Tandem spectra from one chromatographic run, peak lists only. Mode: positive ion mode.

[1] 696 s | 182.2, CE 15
100.1 [100]
91.0 [51]
168.1 [46]
147.1 [43]
165.1 [35]

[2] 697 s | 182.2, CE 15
182.2 [100]
110.3 [64]
152.3 [57]
153.1 [50]
106.1 [46]
143.9 [43]
182.6 [34]
84.3 [25]

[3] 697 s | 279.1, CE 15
279.1 [100]
201.0 [80]
279.1 [43]
173.0 [27]
202.0 [23]
154.1 [23]
171.0 [19]
95.0 [17]
128.1 [14]
153.1 [13]

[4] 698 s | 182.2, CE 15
182.2 [100]
152.6 [76]
96.1 [48]
140.1 [48]
159.7 [48]
155.1 [36]
151.9 [34]
182.2 [18]

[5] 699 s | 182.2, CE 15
119.0 [100]
182.0 [96]
105.3 [68]
119.1 [65]
106.1 [53]
123.1 [47]
124.7 [39]
157.1 [39]
164.1 [35]
83.1 [27]

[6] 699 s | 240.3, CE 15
240.3 [100]
240.3 [80]
192.1 [24]
240.2 [20]
95.3 [17]
189.1 [14]
152.1 [10]
198.4 [8]
213.7 [8]
225.2 [8]

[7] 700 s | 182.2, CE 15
168.1 [100]
67.0 [95]
108.1 [84]
138.1 [80]
155.1 [61]
107.1 [50]
156.1 [39]
165.1 [39]
106.1 [34]

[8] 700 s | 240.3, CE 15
240.3 [100]
121.1 [30]
147.1 [22]
99.1 [22]
240.2 [21]
185.0 [20]
213.1 [20]
206.2 [19]
193.0 [14]
112.1 [14]

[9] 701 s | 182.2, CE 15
182.2 [100]
126.0 [79]
149.1 [47]
84.2 [35]
108.0 [31]
125.1 [31]
152.1 [30]
122.1 [26]

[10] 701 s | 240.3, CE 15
240.3 [100]
240.2 [68]
138.0 [21]
97.2 [19]
146.9 [18]
200.1 [14]
240.1 [13]
149.1 [13]
127.8 [13]
99.1 [12]

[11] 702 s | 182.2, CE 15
100.1 [100]
154.1 [87]
182.2 [77]
80.0 [73]
124.1 [61]
95.1 [50]
170.3 [38]
182.2 [32]
168.0 [31]
166.1 [29]

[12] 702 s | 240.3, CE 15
240.3 [100]
180.2 [19]
163.0 [17]
195.1 [17]
240.2 [17]
67.0 [17]
240.2 [16]
201.7 [15]
89.5 [12]
87.0 [11]

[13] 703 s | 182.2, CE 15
182.2 [100]
130.1 [32]
100.1 [28]
68.0 [24]
94.1 [24]
156.1 [23]
168.0 [23]
92.0 [14]

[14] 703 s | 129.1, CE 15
84.1 [100]
66.6 [77]
82.9 [75]
112.1 [46]
129.1 [46]
103.7 [29]
96.9 [26]
113.1 [26]
120.5 [23]

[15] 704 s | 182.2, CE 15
182.2 [100]
100.9 [90]
108.9 [45]
166.1 [37]
137.1 [27]
100.1 [23]
156.1 [15]
111.9 [12]
153.1 [11]

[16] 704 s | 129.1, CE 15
112.1 [100]
84.1 [71]

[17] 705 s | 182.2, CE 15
112.9 [100]
64.4 [44]
182.2 [41]
153.2 [30]
182.2 [27]
165.1 [20]
101.1 [14]
150.0 [11]
99.1 [8]
101.0 [8]

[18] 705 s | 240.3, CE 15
240.3 [100]
142.1 [34]
240.2 [32]
226.1 [26]
181.1 [20]
224.1 [20]
104.9 [18]
109.1 [18]
116.1 [15]
136.0 [14]

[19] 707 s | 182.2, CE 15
94.1 [100]
122.1 [78]
180.1 [33]
100.1 [29]

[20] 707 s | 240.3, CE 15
240.3 [100]
123.1 [34]
84.1 [28]
145.1 [23]
95.2 [19]
89.1 [16]
240.2 [15]
184.0 [13]
79.0 [12]
85.1 [12]

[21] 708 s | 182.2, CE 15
83.1 [100]
182.2 [65]
122.1 [45]
137.0 [43]
137.0 [33]
83.1 [28]
167.1 [23]
77.0 [23]
106.1 [22]
140.1 [15]

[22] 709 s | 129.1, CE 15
84.1 [100]
112.1 [46]

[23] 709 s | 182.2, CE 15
67.9 [100]
165.1 [43]
109.1 [33]
99.0 [23]
79.0 [16]
88.0 [15]
182.3 [10]
127.0 [10]
137.1 [10]

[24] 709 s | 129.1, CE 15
77.4 [100]
84.1 [61]
112.1 [60]
129.1 [56]
69.5 [44]
78.0 [31]
105.1 [23]

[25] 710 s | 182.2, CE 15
110.1 [100]
165.1 [92]
100.1 [83]
182.2 [69]
148.8 [68]
182.1 [68]
155.1 [51]
136.5 [49]
127.1 [37]
97.1 [30]

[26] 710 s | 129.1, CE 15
102.4 [100]
113.1 [43]
112.1 [33]
129.1 [19]
84.1 [18]

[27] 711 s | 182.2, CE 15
100.1 [100]
182.2 [34]
182.2 [28]
170.1 [25]
182.2 [23]
81.0 [15]
150.3 [14]

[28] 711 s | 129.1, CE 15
112.1 [100]

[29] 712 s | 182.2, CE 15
137.1 [100]
170.7 [83]
53.4 [74]
71.7 [42]
111.1 [41]
137.1 [36]
51.9 [34]
93.1 [34]
106.8 [29]

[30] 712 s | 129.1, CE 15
112.1 [100]

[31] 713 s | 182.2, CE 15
182.2 [100]
165.1 [74]
153.1 [68]
110.1 [64]
182.1 [57]
168.0 [49]
95.1 [42]
54.7 [38]
106.1 [34]
141.1 [34]

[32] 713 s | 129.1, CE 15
61.7 [100]

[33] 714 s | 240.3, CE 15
240.3 [100]
240.2 [54]
240.3 [17]
191.0 [15]
158.9 [13]
132.1 [10]
178.1 [10]
138.1 [8]
183.2 [8]
156.6 [7]

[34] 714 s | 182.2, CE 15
123.1 [100]
155.1 [85]
100.1 [67]
137.0 [58]
165.1 [40]
168.1 [38]
165.1 [33]
55.6 [28]
124.1 [23]

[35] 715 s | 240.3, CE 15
240.3 [100]
55.0 [41]
240.2 [21]
136.1 [13]
124.1 [11]
226.1 [10]
126.0 [7]
145.8 [5]
186.1 [5]
114.9 [5]

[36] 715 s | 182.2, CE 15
151.1 [100]
182.4 [75]
82.1 [71]
167.0 [61]
169.8 [61]
83.1 [38]
163.1 [36]
106.1 [31]
182.2 [31]
137.0 [25]

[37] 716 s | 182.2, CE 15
182.2 [100]
82.1 [43]
168.0 [36]
166.1 [34]
182.3 [34]
92.1 [30]
121.1 [29]
122.0 [26]
99.5 [17]
166.6 [16]

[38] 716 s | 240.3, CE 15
240.3 [100]
240.2 [54]
99.1 [28]
109.1 [23]
108.1 [22]
240.3 [19]
240.4 [18]
70.1 [13]
196.0 [12]
184.0 [11]

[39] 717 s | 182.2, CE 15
182.2 [100]
141.9 [58]
93.7 [48]
64.3 [34]
137.0 [34]

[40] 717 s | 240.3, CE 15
240.3 [100]
205.1 [13]
84.1 [12]
167.0 [11]
201.1 [11]
119.1 [9]
146.1 [8]
240.2 [7]
146.1 [7]
85.2 [6]

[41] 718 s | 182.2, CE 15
182.2 [100]
132.1 [45]
150.0 [30]
90.3 [26]
117.2 [25]
71.1 [25]
98.4 [19]

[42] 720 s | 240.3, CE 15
240.3 [100]
204.1 [58]
99.1 [42]
53.0 [32]
132.0 [32]
240.2 [26]
152.1 [25]
217.1 [25]
80.0 [19]
238.1 [18]

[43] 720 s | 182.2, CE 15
182.2 [100]
100.1 [84]
93.1 [74]
93.0 [31]
137.1 [29]
91.0 [26]

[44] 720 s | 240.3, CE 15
240.3 [100]
240.2 [44]
183.0 [26]
162.1 [20]
165.0 [19]
184.0 [15]
198.7 [15]
169.0 [11]
240.1 [11]
182.1 [10]

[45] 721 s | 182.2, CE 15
100.1 [100]
137.1 [45]
139.1 [38]
137.1 [36]
127.0 [30]
182.2 [28]
150.0 [26]
86.4 [24]
125.0 [18]
182.2 [12]

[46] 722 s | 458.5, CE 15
458.5 [100]
366.4 [58]
212.2 [41]
367.4 [19]
299.3 [15]
147.1 [13]
148.3 [11]
91.0 [10]
444.2 [10]
171.1 [9]

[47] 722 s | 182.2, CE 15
182.2 [100]
128.1 [74]
182.0 [31]
68.0 [28]
100.1 [27]
80.0 [23]
155.9 [19]

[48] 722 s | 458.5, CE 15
458.5 [100]
366.4 [65]
212.2 [14]
407.2 [12]
367.4 [10]
389.3 [10]
443.3 [10]
363.9 [10]
458.4 [7]
414.1 [6]

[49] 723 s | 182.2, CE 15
137.0 [100]
182.2 [88]
182.2 [88]
165.1 [79]
154.1 [70]
93.0 [58]
103.0 [42]
124.0 [42]

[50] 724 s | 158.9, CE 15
123.1 [100]

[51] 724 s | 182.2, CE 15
182.2 [100]
140.3 [99]
141.0 [40]
95.1 [37]
67.0 [36]
165.0 [27]
146.1 [27]
93.1 [26]
100.1 [21]
104.0 [21]

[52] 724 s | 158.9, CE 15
116.0 [100]
127.0 [76]
146.1 [58]

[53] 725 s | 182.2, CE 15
93.7 [100]
182.2 [48]
155.1 [28]
108.1 [25]
108.1 [19]
121.0 [15]
97.2 [12]
111.0 [8]
83.1 [7]
165.1 [7]

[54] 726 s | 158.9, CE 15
92.7 [100]
116.1 [79]

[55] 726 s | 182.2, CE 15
182.2 [100]
182.2 [73]
94.1 [56]
122.0 [51]
115.0 [39]
150.1 [35]
106.1 [30]

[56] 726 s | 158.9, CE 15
159.1 [100]
116.1 [96]
132.1 [85]

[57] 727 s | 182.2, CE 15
182.2 [100]
124.0 [28]
95.1 [15]
165.0 [13]
127.7 [12]
164.1 [12]
149.2 [8]
143.1 [8]

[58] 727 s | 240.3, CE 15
240.3 [100]
182.0 [33]
240.2 [31]
225.1 [21]
183.0 [21]
167.0 [18]
191.0 [15]
214.1 [14]
240.2 [13]
135.1 [11]

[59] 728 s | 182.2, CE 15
182.2 [100]
75.0 [32]
101.0 [26]
114.0 [22]
125.0 [22]
168.7 [22]

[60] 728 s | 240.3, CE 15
240.3 [100]
240.2 [64]
204.2 [48]
183.2 [38]
240.3 [37]
214.1 [28]
224.1 [28]
185.0 [26]
150.1 [21]
159.0 [20]

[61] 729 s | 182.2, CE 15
163.4 [100]
100.1 [39]
182.2 [23]
182.2 [21]
137.1 [16]
124.0 [14]
95.1 [13]
165.1 [13]
68.7 [9]
155.1 [9]

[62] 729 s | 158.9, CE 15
58.7 [100]
65.2 [65]
127.0 [65]

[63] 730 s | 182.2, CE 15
147.1 [100]
106.1 [70]
152.1 [65]
106.1 [52]
126.1 [52]
182.2 [45]
127.0 [41]
182.0 [39]
133.1 [37]
100.1 [34]

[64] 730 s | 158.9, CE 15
54.1 [100]
74.9 [50]
121.0 [25]
51.5 [24]

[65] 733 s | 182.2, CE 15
168.2 [100]
99.1 [80]
182.0 [52]
167.1 [48]
137.1 [40]
140.0 [38]
93.0 [36]

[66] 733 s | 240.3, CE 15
240.3 [100]
240.2 [17]
97.5 [14]
213.0 [13]
131.1 [10]
159.1 [10]
227.2 [8]
167.0 [8]
152.0 [7]
194.1 [7]

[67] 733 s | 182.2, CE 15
182.2 [100]
140.1 [99]
118.1 [71]
128.0 [69]
149.0 [64]
182.2 [47]
122.1 [44]
137.1 [38]
166.1 [36]
106.9 [29]

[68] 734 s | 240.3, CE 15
240.3 [100]
240.2 [30]
123.0 [26]
136.1 [26]
184.0 [22]
134.1 [19]
240.2 [19]
178.1 [16]
168.1 [15]
128.1 [14]

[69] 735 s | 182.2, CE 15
182.2 [100]
165.1 [89]
119.0 [63]
91.0 [59]
82.2 [48]
86.2 [43]
58.3 [39]
125.1 [37]
129.1 [35]
96.0 [31]

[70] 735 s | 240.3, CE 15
240.3 [100]
240.2 [72]
142.2 [23]
92.0 [20]
164.1 [16]
226.0 [15]
106.1 [14]
225.1 [14]
215.1 [13]
93.1 [13]

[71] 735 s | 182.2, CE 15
124.0 [100]
92.0 [97]
100.1 [94]
182.2 [75]
168.0 [56]
108.9 [53]
92.7 [44]
56.4 [44]

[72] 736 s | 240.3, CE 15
240.2 [100]
240.3 [89]
163.0 [52]
136.1 [43]
227.3 [41]
202.9 [40]
181.2 [39]
240.3 [39]
182.1 [38]
228.1 [31]

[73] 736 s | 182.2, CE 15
182.2 [100]
182.2 [69]
120.1 [41]
62.0 [29]
93.1 [29]
126.1 [29]
148.1 [24]
77.5 [18]

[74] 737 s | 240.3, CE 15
240.3 [100]
108.1 [24]
224.8 [19]
222.1 [16]
179.1 [13]
143.1 [12]
184.0 [12]
168.1 [9]
240.1 [9]
135.1 [6]

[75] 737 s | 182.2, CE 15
96.1 [100]
152.1 [65]
134.4 [62]
70.1 [35]
111.0 [35]
182.5 [35]
73.0 [33]
105.0 [27]
148.0 [27]

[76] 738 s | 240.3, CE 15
205.1 [100]
240.3 [76]
225.1 [56]
143.1 [50]
240.2 [47]
200.1 [32]
183.0 [31]
120.0 [29]
198.1 [26]
149.9 [24]

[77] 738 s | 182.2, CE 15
56.9 [100]
106.1 [92]
86.5 [64]
182.2 [45]
100.1 [20]
112.1 [20]
170.1 [20]
161.5 [17]

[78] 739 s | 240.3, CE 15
240.3 [100]
56.8 [73]
127.1 [28]
240.2 [24]
133.1 [10]
95.1 [9]
224.1 [9]
209.1 [9]
55.8 [8]
151.1 [8]

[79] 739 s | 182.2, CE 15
163.6 [100]
182.1 [86]
168.0 [64]
71.1 [56]
182.2 [48]
165.1 [42]
152.1 [38]

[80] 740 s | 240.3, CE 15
240.3 [100]
150.0 [18]
141.0 [16]
77.0 [15]
82.1 [15]
119.1 [11]
191.0 [10]
225.9 [8]
166.0 [7]
177.0 [7]

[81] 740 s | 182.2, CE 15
83.1 [100]
182.2 [82]
100.1 [63]
155.1 [38]
164.1 [27]
99.0 [22]
79.7 [19]

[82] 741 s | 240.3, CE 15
240.3 [100]
111.1 [56]
79.0 [28]
203.1 [17]
142.2 [16]
240.2 [16]
108.1 [14]
167.0 [11]
193.9 [10]
220.9 [10]

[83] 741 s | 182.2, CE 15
125.1 [100]
151.1 [63]
84.1 [55]
138.1 [29]
139.0 [29]
102.0 [27]

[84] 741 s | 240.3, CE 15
240.3 [100]
112.1 [38]
79.0 [25]
240.2 [24]
137.1 [20]
181.1 [18]
224.2 [17]
167.1 [13]
231.9 [13]
70.1 [13]

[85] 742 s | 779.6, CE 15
762.3 [100]
442.8 [93]
187.1 [84]
699.3 [84]
86.1 [67]
84.0 [54]
725.9 [52]
654.4 [48]
129.1 [47]
236.1 [46]

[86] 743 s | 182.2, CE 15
156.1 [100]
165.0 [95]
137.1 [70]
73.1 [63]
128.0 [56]
182.2 [54]
100.1 [53]
136.9 [45]

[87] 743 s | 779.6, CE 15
757.2 [100]
187.1 [71]
745.7 [54]
667.9 [54]
625.3 [47]
566.3 [46]
676.4 [45]
759.0 [41]
353.5 [40]
713.4 [39]

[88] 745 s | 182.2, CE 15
182.2 [100]
103.0 [68]
135.1 [53]
106.1 [47]
107.1 [40]
157.2 [28]
106.1 [27]

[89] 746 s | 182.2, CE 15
107.1 [100]
127.0 [91]
82.9 [88]
96.1 [76]
155.1 [56]
106.1 [47]
93.0 [44]
182.2 [44]

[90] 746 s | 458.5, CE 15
458.5 [100]
366.4 [55]
212.2 [23]
220.1 [21]
435.6 [16]
218.4 [13]
367.4 [10]
405.2 [10]
439.7 [9]
174.0 [9]

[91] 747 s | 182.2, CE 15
101.0 [100]
166.1 [85]
99.0 [56]
165.1 [56]
100.1 [45]
182.2 [33]
111.1 [25]
95.1 [24]
109.1 [20]
125.0 [18]

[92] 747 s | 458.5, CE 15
458.5 [100]
366.4 [55]
367.4 [44]
212.2 [28]
149.2 [12]
213.2 [11]
198.2 [10]
199.6 [9]
133.1 [9]
369.8 [9]

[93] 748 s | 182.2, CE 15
182.2 [100]
166.1 [80]
139.0 [54]
93.0 [34]
182.3 [31]
100.1 [26]

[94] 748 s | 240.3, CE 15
240.3 [100]
240.2 [15]
93.0 [7]
181.2 [6]
206.1 [5]
181.6 [4]
81.1 [4]
240.6 [4]
124.1 [4]
151.1 [4]

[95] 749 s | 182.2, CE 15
155.1 [100]
115.0 [76]
122.1 [69]
164.1 [50]
166.1 [43]
125.0 [36]
182.2 [29]

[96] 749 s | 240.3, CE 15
240.3 [100]
164.1 [12]
170.0 [12]
224.2 [11]
98.0 [9]
181.1 [9]
150.0 [9]
120.1 [9]
240.2 [8]
115.0 [8]

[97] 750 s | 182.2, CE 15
63.5 [100]
182.2 [85]
163.0 [63]
137.1 [39]
150.0 [34]
168.0 [33]
83.1 [30]

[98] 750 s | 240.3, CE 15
240.3 [100]
224.1 [67]
231.8 [60]
240.2 [59]
229.1 [58]
240.3 [57]
72.1 [42]
123.0 [41]
50.7 [39]
183.0 [38]

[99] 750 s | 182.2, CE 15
106.1 [100]
97.1 [80]
84.1 [67]
98.1 [50]
89.0 [43]
138.0 [35]

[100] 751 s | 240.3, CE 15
240.3 [100]
202.1 [32]
214.1 [27]
96.1 [21]
212.5 [19]
187.0 [18]
110.0 [14]
198.1 [14]
127.0 [14]
240.1 [14]

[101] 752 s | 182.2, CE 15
182.2 [100]
73.1 [38]
95.0 [31]
179.5 [22]
139.5 [20]
153.8 [20]
83.1 [18]
140.1 [15]
172.1 [13]

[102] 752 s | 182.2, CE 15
137.1 [100]
101.0 [62]
168.0 [61]
128.0 [50]
164.1 [48]
83.1 [39]
182.2 [35]
120.1 [24]

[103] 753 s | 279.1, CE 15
201.0 [100]
279.1 [84]
100.8 [45]
173.0 [18]
202.0 [18]
171.0 [18]
183.0 [16]
218.9 [13]
174.0 [13]
201.1 [10]

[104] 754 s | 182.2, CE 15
89.2 [100]
182.2 [60]
137.1 [32]
156.0 [24]
149.5 [19]
103.0 [17]
129.1 [17]
123.0 [11]
52.6 [10]

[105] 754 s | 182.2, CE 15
95.0 [100]
182.2 [84]
83.1 [39]
182.0 [36]
114.1 [30]
165.1 [28]

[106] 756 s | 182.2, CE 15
182.2 [100]
100.1 [54]
100.1 [30]
130.4 [19]
164.1 [18]
137.1 [16]
72.2 [15]
93.1 [15]
145.0 [15]
145.7 [13]

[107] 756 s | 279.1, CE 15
201.0 [100]
279.1 [65]
175.6 [18]
173.0 [15]
241.1 [14]
171.0 [13]
91.0 [12]
202.0 [12]
128.1 [10]
170.0 [9]

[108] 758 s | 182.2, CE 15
150.0 [100]
128.1 [84]
119.0 [80]
81.1 [71]
182.2 [71]
119.0 [68]
93.0 [53]

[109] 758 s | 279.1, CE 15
201.0 [100]
279.1 [44]
129.1 [19]
128.1 [15]
173.0 [13]
202.0 [11]
217.1 [10]
279.2 [8]
146.1 [7]
171.0 [7]

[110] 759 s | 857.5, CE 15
850.8 [100]
224.1 [95]
499.8 [69]
86.1 [59]
792.1 [57]
280.2 [55]
661.4 [53]
845.5 [48]
614.8 [47]
635.4 [47]

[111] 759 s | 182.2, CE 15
176.2 [100]
97.4 [25]
85.0 [18]
140.6 [18]
83.1 [17]
139.0 [16]
165.1 [15]
149.1 [14]
178.6 [13]
168.0 [10]

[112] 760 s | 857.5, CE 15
682.6 [100]
86.1 [86]
192.1 [80]
129.1 [71]
790.0 [71]
394.0 [60]
857.6 [60]
402.2 [60]
857.5 [55]
854.5 [50]

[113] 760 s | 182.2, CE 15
182.2 [100]
100.1 [55]
137.1 [49]
182.2 [27]
150.0 [16]
125.5 [14]
165.1 [14]
167.1 [13]

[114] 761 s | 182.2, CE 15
64.8 [100]
122.9 [13]
182.2 [13]
106.1 [9]
119.1 [9]
165.1 [8]
140.1 [8]
64.9 [7]
123.1 [7]
66.3 [5]

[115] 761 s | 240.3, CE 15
240.3 [100]
129.3 [63]
240.3 [33]
205.1 [26]
127.4 [21]
240.2 [21]
82.1 [20]
54.7 [18]
182.2 [17]
197.0 [15]

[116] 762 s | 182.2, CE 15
182.2 [100]
139.1 [64]
137.0 [52]
106.1 [50]
112.1 [45]

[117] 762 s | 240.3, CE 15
240.3 [100]
240.2 [59]
207.7 [31]
198.1 [20]
199.1 [15]
133.1 [14]
187.1 [14]
136.1 [12]
160.0 [10]
209.0 [9]

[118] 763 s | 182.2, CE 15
182.2 [100]
141.0 [84]
165.6 [72]
168.1 [56]
178.4 [46]
111.9 [43]

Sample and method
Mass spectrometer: Waters SYNAPT G2-S
